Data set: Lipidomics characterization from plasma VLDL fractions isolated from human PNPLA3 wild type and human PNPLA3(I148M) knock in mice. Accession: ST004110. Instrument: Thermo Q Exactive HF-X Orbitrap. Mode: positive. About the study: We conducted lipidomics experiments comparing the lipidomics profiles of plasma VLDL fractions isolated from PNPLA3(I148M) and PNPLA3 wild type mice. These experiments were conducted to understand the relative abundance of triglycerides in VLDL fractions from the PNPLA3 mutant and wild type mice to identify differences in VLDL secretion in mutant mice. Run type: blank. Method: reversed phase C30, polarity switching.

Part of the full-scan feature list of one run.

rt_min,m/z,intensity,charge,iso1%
25.54,273.1920,2.7e5,-,-
25.55,241.2022,5.1e6,1,12
25.55,257.1719,1.3e6,1,10
25.55,226.1679,1.1e6,-,-
25.55,203.1503,8.7e5,-,-
25.55,314.1523,4.4e5,-,-
25.55,288.1784,4.1e5,-,-
25.55,230.1612,2.3e5,-,-
25.57,225.1710,6.9e7,1,12
25.57,265.2386,1.2e6,1,15
25.58,253.1406,4.5e5,-,-
25.58,246.1754,3.3e5,-,-
25.58,217.1659,2.5e5,-,-
25.60,275.1231,8.3e5,-,-
25.60,314.1930,2.3e5,-,-
25.61,225.1812,4.7e5,-,-
25.61,285.2031,2.7e5,-,-
25.63,245.1720,3.0e6,-,-
25.63,227.1865,1.9e6,1,11
25.63,225.1607,3.6e5,-,-
25.63,294.1670,3.4e5,-,-
25.63,302.1931,3.3e5,-,-
25.64,242.1612,3.9e5,-,-
25.64,301.1979,2.4e5,-,-
25.67,227.1613,1.3e6,-,-
25.67,251.2230,1.1e6,1,17
25.67,248.1506,4.2e5,1,18
25.69,287.1824,6.0e5,-,-
25.72,242.0348,7.2e5,-,-
25.72,261.0656,6.3e5,-,-
25.72,226.0120,3.7e5,-,-
25.72,256.0867,3.2e5,-,-
25.72,201.0084,2.3e5,-,-
25.76,211.1166,7.4e6,1,7
25.76,227.0702,1.9e6,-,-
25.76,218.0714,4.9e5,-,-
25.76,227.0904,4.7e5,-,-
25.76,294.1110,3.4e5,-,-
25.76,351.1284,2.4e5,-,-
25.76,399.2444,2.3e5,-,-
25.76,220.0696,2.3e5,-,-
25.78,208.0395,1.3e6,1,8
25.78,248.1057,4.1e5,-,-
25.81,245.0543,4.2e5,-,-
25.81,296.9706,2.2e5,-,-
25.99,223.0701,4.7e5,-,-
27.90,226.0121,5.9e5,-,-
27.90,228.0075,2.4e5,-,-
